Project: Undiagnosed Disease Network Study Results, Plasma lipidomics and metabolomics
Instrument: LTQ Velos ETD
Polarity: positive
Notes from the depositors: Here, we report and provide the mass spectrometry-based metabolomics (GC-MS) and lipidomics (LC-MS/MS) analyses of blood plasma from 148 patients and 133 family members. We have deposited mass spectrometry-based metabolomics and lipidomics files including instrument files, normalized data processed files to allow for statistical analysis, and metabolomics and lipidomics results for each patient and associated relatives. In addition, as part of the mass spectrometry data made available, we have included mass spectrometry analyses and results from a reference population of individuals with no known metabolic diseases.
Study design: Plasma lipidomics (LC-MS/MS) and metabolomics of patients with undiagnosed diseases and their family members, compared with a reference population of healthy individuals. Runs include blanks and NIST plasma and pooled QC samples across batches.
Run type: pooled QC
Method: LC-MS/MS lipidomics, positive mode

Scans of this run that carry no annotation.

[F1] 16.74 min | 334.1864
97.1034	28
101.1001	36
113.0573	23
157.0911	24
167.0630	22
171.1325	31
215.1504	58
299.2094	23
316.2623	98
317.1727	100

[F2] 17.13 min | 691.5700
125.0000	3
184.0737	100
185.0773	27
186.0780	11

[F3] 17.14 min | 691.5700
184.0546	100
185.0447	27
186.0250	11
592.5500	5
593.5464	6
672.7144	4
673.6161	11

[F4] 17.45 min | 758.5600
184.0643	100
185.0674	25
186.0606	6

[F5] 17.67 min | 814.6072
502.3974	11
627.5919	11
628.6530	16
629.5768	90
673.0371	15
673.6405	47
674.6349	9
755.6222	13
756.6317	100
796.7256	8

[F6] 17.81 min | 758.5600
184.0152	100
185.0055	23
186.0375	6

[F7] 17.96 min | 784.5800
184.0297	100
185.0061	17
724.4783	13
725.4777	9

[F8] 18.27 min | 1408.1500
703.7465	87
704.6366	100
705.5822	21
717.6569	4
718.6689	5
886.7787	59
887.7323	80
888.6971	19

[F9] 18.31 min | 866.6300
681.7308	8
726.3339	4
807.7141	16
808.6876	100
828.7365	24
829.7871	10
831.7393	3
848.6968	10
849.7005	4

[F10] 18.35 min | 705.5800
125.0000	4
184.0736	100
185.0772	25
186.0779	10

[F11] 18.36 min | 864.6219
520.6030	3
522.6960	6
733.6379	32
806.6628	100
846.7753	22

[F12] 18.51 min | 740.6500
184.0262	100
185.0210	24
186.0480	9
599.5923	6
710.9684	9
722.7215	16

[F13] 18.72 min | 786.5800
125.0000	5
184.0736	100
185.0772	38
186.0779	36
187.0814	7
645.4863	9

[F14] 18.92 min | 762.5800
124.9999	3
184.0736	100
185.0772	44
186.0779	47
187.0814	10

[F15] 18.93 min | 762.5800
184.0629	100
185.0420	51
186.0491	49
187.0504	11

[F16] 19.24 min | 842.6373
113.9217	3
146.9820	36
184.0733	55
242.2987	3
299.8642	4
513.2397	4
530.4293	3
637.5198	22
659.5023	100
783.4959	11

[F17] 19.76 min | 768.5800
184.0777	100
185.0728	20
186.0706	4
526.4027	4
527.4174	8
709.5881	6

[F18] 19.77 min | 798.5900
184.0784	100
185.0437	17
186.0371	3
754.5395	5

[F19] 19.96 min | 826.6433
184.1125	22
279.2479	17
462.4755	17
464.4050	14
766.5975	11
767.5642	100
768.7298	70
796.8574	22
808.7058	19
809.6854	13

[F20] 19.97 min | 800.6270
184.0349	100
185.1138	19
464.3218	18
465.3068	5
490.4017	6
676.6742	6
741.5762	16
742.6761	52
771.2647	32
782.5972	6

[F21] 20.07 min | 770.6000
184.0616	100
185.0350	19
186.0342	4

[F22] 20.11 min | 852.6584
283.3467	8
734.6393	22
735.6462	100
767.7463	7
792.7838	21
793.5736	44
794.7374	34
816.9543	10
834.6860	11
835.7582	11

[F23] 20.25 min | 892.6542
760.6882	19
761.6887	100
834.6860	75
874.7435	5

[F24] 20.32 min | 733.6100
184.0736	100
185.0772	28
186.0778	11

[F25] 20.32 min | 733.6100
184.0532	100
185.0292	28
186.0686	12
715.6053	17

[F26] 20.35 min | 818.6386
184.1088	14
690.1866	4
758.9823	3
759.6773	11
760.6822	100

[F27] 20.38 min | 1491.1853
731.6814	53
745.7084	4
760.6888	73
774.7029	8
943.1429	9
943.7727	100

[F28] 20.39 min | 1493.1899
731.6942	29
732.7469	47
733.7262	28
760.6317	35
761.7224	73
762.7178	35
775.7758	8
943.8334	52
944.7980	100
945.7933	66

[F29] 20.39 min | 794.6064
184.0852	100
185.0867	4
504.4365	3
665.6232	9
734.6152	12
735.6189	3

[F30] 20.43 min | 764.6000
184.0538	100
185.0287	47
186.0466	48
187.0672	13
636.9671	8
735.5439	5
